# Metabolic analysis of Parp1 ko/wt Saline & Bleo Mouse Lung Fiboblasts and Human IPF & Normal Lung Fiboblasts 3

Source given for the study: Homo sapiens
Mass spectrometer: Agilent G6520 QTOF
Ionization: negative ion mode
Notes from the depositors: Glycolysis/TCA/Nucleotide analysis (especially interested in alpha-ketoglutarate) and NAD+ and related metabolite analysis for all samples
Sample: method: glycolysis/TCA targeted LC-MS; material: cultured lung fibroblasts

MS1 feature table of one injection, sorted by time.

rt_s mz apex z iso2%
270 809.513 9.7e2 - -
270 831.501 8.6e2 - -
270 265.216 7.8e2 - -
272 297.248 3.1e3 - -
272 433.280 2.3e3 1 -
272 254.362 9.4e2 - -
273 399.254 2.6e3 1 -
273 807.503 2.0e3 1 -
273 437.296 9.1e2 - -
273 884.003 8.9e2 - -
273 890.583 8.1e2 - -
274 275.201 2.7e3 - -
274 348.262 2.1e3 - -
274 559.301 1.7e3 - -
274 907.543 8.4e2 - -
275 249.185 2.4e3 1 -
275 121.031 2.3e3 - -
275 349.204 1.6e3 - -
275 340.228 1.1e3 - -
276 311.161 1.8e3 - -
276 201.026 1.6e3 - -
277 512.307 2.3e3 - -
277 383.228 1.5e3 1 33
277 417.261 7.5e2 - -
278 285.100 2.3e3 - -
278 188.019 9.0e2 - -
278 708.643 8.0e2 - -
279 241.075 1.4e3 - -
279 472.185 9.3e2 - -
279 176.047 8.2e2 - -
280 381.214 2.8e3 - -
280 558.291 2.1e3 - -
280 499.290 1.1e3 - -
280 352.218 9.1e2 - -
281 195.138 9.3e2 - -
282 380.209 9.8e2 - -
282 999.009 9.3e2 - -
282 218.030 9.2e2 - -
282 132.092 7.5e2 - -
283 166.029 1.4e3 - -
283 243.197 9.8e2 - -
284 269.242 3.2e3 - -
284 239.199 1.9e3 - -
284 324.261 1.1e3 - -
284 407.263 8.2e2 - -
284 247.171 7.7e2 - -
284 208.108 2.5e3 - -
284 533.285 2.3e3 1 -
284 193.054 1.5e3 - -
284 305.021 8.4e2 - -
284 315.213 7.5e2 - -
284 223.021 7.4e2 - -
286 229.201 2.0e3 - -
286 447.132 1.2e3 - -
286 114.031 1.2e3 - -
286 174.989 1.2e3 - -
286 780.024 9.9e2 - -
286 363.225 9.3e2 - -
286 530.271 9.1e2 - -
286 701.521 8.0e2 - -
288 269.237 2.8e3 - -
288 539.140 8.8e2 - -
288 247.167 7.5e2 - -
288 323.256 3.1e3 - -
288 208.105 2.0e3 - -
290 181.061 1.5e3 - -
290 114.029 1.3e3 - -
290 299.000 8.3e2 - -
290 530.279 8.1e2 - -
290 529.256 2.1e3 - -
290 330.249 1.5e3 - -
290 123.044 8.4e2 - -
290 720.496 7.5e2 - -
291 321.396 7.9e2 - -
292 167.107 1.3e3 - -
293 359.220 2.1e3 - -
293 247.041 1.2e3 - -
293 505.257 7.8e2 - -
293 707.635 7.3e2 - -
295 307.236 2.6e3 - -
295 539.140 1.1e3 - -
295 447.134 8.8e2 - -
295 709.653 8.4e2 - -
295 295.153 8.2e2 - -
295 999.019 7.7e2 - -
296 353.189 2.8e3 1 -
296 482.262 1.1e3 - -
296 223.023 9.3e2 - -
296 357.931 8.8e2 - -
296 228.078 8.8e2 - -
296 278.214 7.5e2 - -
296 317.373 7.2e2 - -
297 337.233 2.2e3 - -
297 556.280 1.9e3 - -
297 235.179 1.2e3 - -
297 183.003 9.5e2 - -
298 125.019 2.2e3 - -
298 223.169 1.4e3 - -
298 243.195 1.4e3 - -
298 706.633 1.3e3 - -
